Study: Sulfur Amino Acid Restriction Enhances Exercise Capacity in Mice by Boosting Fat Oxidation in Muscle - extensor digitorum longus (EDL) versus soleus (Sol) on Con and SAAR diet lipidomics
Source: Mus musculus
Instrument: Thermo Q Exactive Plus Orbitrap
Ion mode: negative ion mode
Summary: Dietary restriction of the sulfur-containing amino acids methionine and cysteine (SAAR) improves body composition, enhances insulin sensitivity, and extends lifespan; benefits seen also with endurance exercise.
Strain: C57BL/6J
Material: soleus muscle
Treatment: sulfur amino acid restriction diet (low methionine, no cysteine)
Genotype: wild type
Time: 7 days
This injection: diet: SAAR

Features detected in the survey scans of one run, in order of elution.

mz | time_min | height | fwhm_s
682.563 | 13.42 | 7.8e4 | 13
864.532 | 13.44 | 5.2e5 | 10
535.437 | 13.44 | 1.4e5 | 10
565.556 | 13.44 | 1.1e5 | 10
725.640 | 13.44 | 9.9e4 | 15
611.453 | 13.44 | 9.7e4 | 10
313.079 | 13.44 | 7.4e4 | 7
522.358 | 13.47 | 4.3e5 | 11
263.950 | 13.47 | 2.1e5 | 55
816.530 | 13.47 | 1.2e5 | 10
489.395 | 13.47 | 9.0e4 | 7
693.603 | 13.47 | 6.8e4 | 21
922.578 | 13.49 | 2.5e5 | 11
282.280 | 13.49 | 8.6e4 | 6
616.446 | 13.49 | 7.3e4 | 10
481.426 | 13.49 | 7.2e4 | 11
227.165 | 13.49 | 7.0e4 | 69
788.545 | 13.51 | 5.6e5 | 14
414.374 | 13.51 | 2.0e5 | 10
744.289 | 13.51 | 1.4e5 | 17
492.325 | 13.51 | 1.3e5 | 7
395.244 | 13.51 | 1.3e5 | 17
698.308 | 13.51 | 1.2e5 | 21
503.265 | 13.51 | 1.2e5 | 6
831.557 | 13.51 | 1.1e5 | 27
814.600 | 13.51 | 1.0e5 | 18
750.305 | 13.51 | 9.6e4 | 6
305.179 | 13.51 | 9.3e4 | 8
867.586 | 13.51 | 8.5e4 | 10
633.583 | 13.51 | 8.5e4 | 29
739.407 | 13.51 | 7.9e4 | 8
283.419 | 13.51 | 7.6e4 | 17
639.442 | 13.54 | 5.7e5 | 10
655.422 | 13.54 | 5.4e5 | 15
939.849 | 13.54 | 3.6e5 | 7
601.427 | 13.54 | 2.5e5 | 8
787.658 | 13.54 | 2.4e5 | 13
968.884 | 13.54 | 2.3e5 | 8
449.254 | 13.54 | 2.3e5 | 10
955.845 | 13.54 | 2.1e5 | 7
769.646 | 13.54 | 2.1e5 | 8
593.551 | 13.54 | 2.1e5 | 8
683.601 | 13.54 | 2.0e5 | 10
411.348 | 13.54 | 2.0e5 | 15
983.875 | 13.54 | 1.8e5 | 8
451.416 | 13.54 | 1.6e5 | 14
721.644 | 13.54 | 1.6e5 | 13
563.395 | 13.54 | 1.5e5 | 10
737.675 | 13.54 | 1.5e5 | 7
716.524 | 13.54 | 1.5e5 | 11
677.610 | 13.54 | 1.4e5 | 17
662.328 | 13.54 | 1.4e5 | 8
848.515 | 13.54 | 1.2e5 | 13
758.963 | 13.54 | 1.1e5 | 13
802.538 | 13.54 | 1.1e5 | 6
758.615 | 13.54 | 1.0e5 | 17
966.763 | 13.54 | 8.2e4 | 28
549.405 | 13.54 | 8.1e4 | 6
488.331 | 13.54 | 8.0e4 | 29
578.136 | 13.54 | 7.8e4 | 10
401.343 | 13.54 | 7.8e4 | 18
254.221 | 13.54 | 7.3e4 | 34
273.063 | 13.54 | 7.3e4 | 20
697.591 | 13.54 | 7.2e4 | 11
821.644 | 13.54 | 7.0e4 | 20
726.671 | 13.54 | 6.9e4 | 10
537.489 | 13.54 | 6.9e4 | 21
789.861 | 13.54 | 6.9e4 | 10
713.586 | 13.54 | 6.8e4 | 10
651.594 | 13.54 | 6.6e4 | 13
766.516 | 13.56 | 5.2e5 | 14
627.443 | 13.56 | 5.1e5 | 13
383.353 | 13.56 | 3.0e5 | 18
775.550 | 13.56 | 2.4e5 | 8
776.548 | 13.56 | 2.0e5 | 11
954.566 | 13.56 | 1.7e5 | 14
707.620 | 13.56 | 1.2e5 | 21
668.656 | 13.56 | 1.0e5 | 8
283.112 | 13.56 | 8.5e4 | 29
545.478 | 13.56 | 7.9e4 | 32
551.337 | 13.56 | 7.6e4 | 24
255.103 | 13.56 | 7.0e4 | 29
876.576 | 13.58 | 4.9e5 | 11
810.544 | 13.58 | 4.3e5 | 8
453.395 | 13.58 | 1.8e5 | 13
896.542 | 13.58 | 1.8e5 | 7
835.508 | 13.58 | 1.5e5 | 7
850.515 | 13.58 | 7.1e4 | 10
842.632 | 13.58 | 7.1e4 | 32
757.647 | 13.61 | 4.2e5 | 18
312.291 | 13.61 | 2.6e5 | 8
775.596 | 13.61 | 2.3e5 | 7
924.574 | 13.61 | 2.2e5 | 7
938.592 | 13.61 | 1.3e5 | 10
496.282 | 13.61 | 7.3e4 | 8
810.507 | 13.63 | 5.0e5 | 10
709.432 | 13.63 | 4.8e5 | 10
744.592 | 13.63 | 2.4e5 | 6
284.260 | 13.63 | 1.7e5 | 8
640.304 | 13.63 | 1.6e5 | 8
661.506 | 13.63 | 1.5e5 | 10
516.288 | 13.63 | 1.3e5 | 8
828.577 | 13.63 | 1.3e5 | 11
886.504 | 13.63 | 1.2e5 | 10
718.482 | 13.63 | 1.1e5 | 7
680.317 | 13.63 | 1.0e5 | 8
748.492 | 13.63 | 8.3e4 | 7
204.904 | 13.63 | 6.9e4 | 28
563.541 | 13.65 | 3.3e5 | 14
422.230 | 13.65 | 3.1e5 | 18
733.602 | 13.65 | 1.8e5 | 13
852.572 | 13.65 | 1.8e5 | 24
871.484 | 13.65 | 1.4e5 | 7
279.164 | 13.65 | 8.2e4 | 20
265.947 | 13.65 | 7.9e4 | 28
761.588 | 13.65 | 7.6e4 | 8
665.966 | 13.65 | 6.7e4 | 67
844.469 | 13.68 | 3.0e5 | 8
439.379 | 13.68 | 2.8e5 | 11
950.515 | 13.68 | 2.4e5 | 8
734.311 | 13.68 | 1.6e5 | 11
693.258 | 13.68 | 1.3e5 | 7
914.535 | 13.68 | 1.1e5 | 8
892.599 | 13.68 | 1.0e5 | 8
519.442 | 13.68 | 9.0e4 | 8
805.613 | 13.68 | 8.1e4 | 10
507.324 | 13.70 | 2.2e5 | 14
426.338 | 13.70 | 1.5e5 | 7
403.322 | 13.70 | 1.3e5 | 7
377.085 | 13.70 | 9.4e4 | 28
820.511 | 13.70 | 8.9e4 | 6
363.327 | 13.70 | 8.1e4 | 7
849.504 | 13.70 | 8.0e4 | 6
463.284 | 13.70 | 6.7e4 | 25
577.447 | 13.72 | 5.3e5 | 10
532.379 | 13.72 | 4.1e5 | 10
778.560 | 13.72 | 4.0e5 | 10
914.591 | 13.72 | 3.2e5 | 8
407.389 | 13.72 | 3.1e5 | 13
735.269 | 13.72 | 1.6e5 | 4
613.427 | 13.72 | 1.3e5 | 14
708.249 | 13.72 | 1.3e5 | 4
764.514 | 13.72 | 9.3e4 | 11
407.314 | 13.72 | 9.0e4 | 11
971.625 | 13.72 | 8.6e4 | 8
522.358 | 13.75 | 4.6e5 | 10
840.621 | 13.75 | 4.3e5 | 31
922.535 | 13.75 | 3.4e5 | 8
326.270 | 13.75 | 1.1e5 | 7
559.437 | 13.75 | 9.5e4 | 10
446.328 | 13.75 | 9.2e4 | 6
280.236 | 13.75 | 8.0e4 | 35
688.493 | 13.77 | 4.6e5 | 11
533.421 | 13.77 | 2.7e5 | 10
509.294 | 13.77 | 1.3e5 | 8
257.240 | 13.77 | 9.9e4 | 35
229.969 | 13.77 | 8.2e4 | 32
697.591 | 13.77 | 7.5e4 | 7
695.632 | 13.79 | 3.3e5 | 45
679.625 | 13.79 | 3.2e5 | 11
746.639 | 13.79 | 3.2e5 | 8
684.597 | 13.79 | 1.4e5 | 13
962.552 | 13.79 | 1.2e5 | 11
758.950 | 13.79 | 1.0e5 | 13
894.583 | 13.79 | 9.4e4 | 13
795.533 | 13.79 | 9.2e4 | 14
465.358 | 13.79 | 9.2e4 | 15
742.978 | 13.79 | 8.7e4 | 15
637.541 | 13.79 | 8.4e4 | 10
521.494 | 13.79 | 7.9e4 | 7
547.509 | 13.79 | 7.2e4 | 10
651.594 | 13.79 | 6.7e4 | 6
797.603 | 13.82 | 4.7e5 | 14
725.641 | 13.82 | 3.2e5 | 11
814.601 | 13.82 | 3.1e5 | 13
789.636 | 13.82 | 2.6e5 | 10
773.640 | 13.82 | 2.4e5 | 10
709.647 | 13.82 | 2.1e5 | 11
955.843 | 13.82 | 2.0e5 | 8
786.302 | 13.82 | 2.0e5 | 34
983.875 | 13.82 | 1.7e5 | 13
803.651 | 13.82 | 1.1e5 | 25
771.626 | 13.82 | 1.1e5 | 8
676.986 | 13.82 | 1.1e5 | 108
749.668 | 13.82 | 9.4e4 | 26
821.646 | 13.82 | 8.9e4 | 10
880.569 | 13.82 | 8.9e4 | 11
940.852 | 13.82 | 8.4e4 | 8
595.541 | 13.82 | 8.1e4 | 11
793.587 | 13.82 | 7.7e4 | 6
689.646 | 13.82 | 7.5e4 | 17
587.411 | 13.82 | 7.5e4 | 7
865.388 | 13.84 | 5.4e5 | 13
395.389 | 13.84 | 4.5e5 | 56
863.742 | 13.84 | 3.8e5 | 13
802.560 | 13.84 | 2.7e5 | 13
787.622 | 13.84 | 2.4e5 | 13
774.508 | 13.84 | 2.0e5 | 11
831.645 | 13.84 | 1.8e5 | 11
788.659 | 13.84 | 1.3e5 | 26
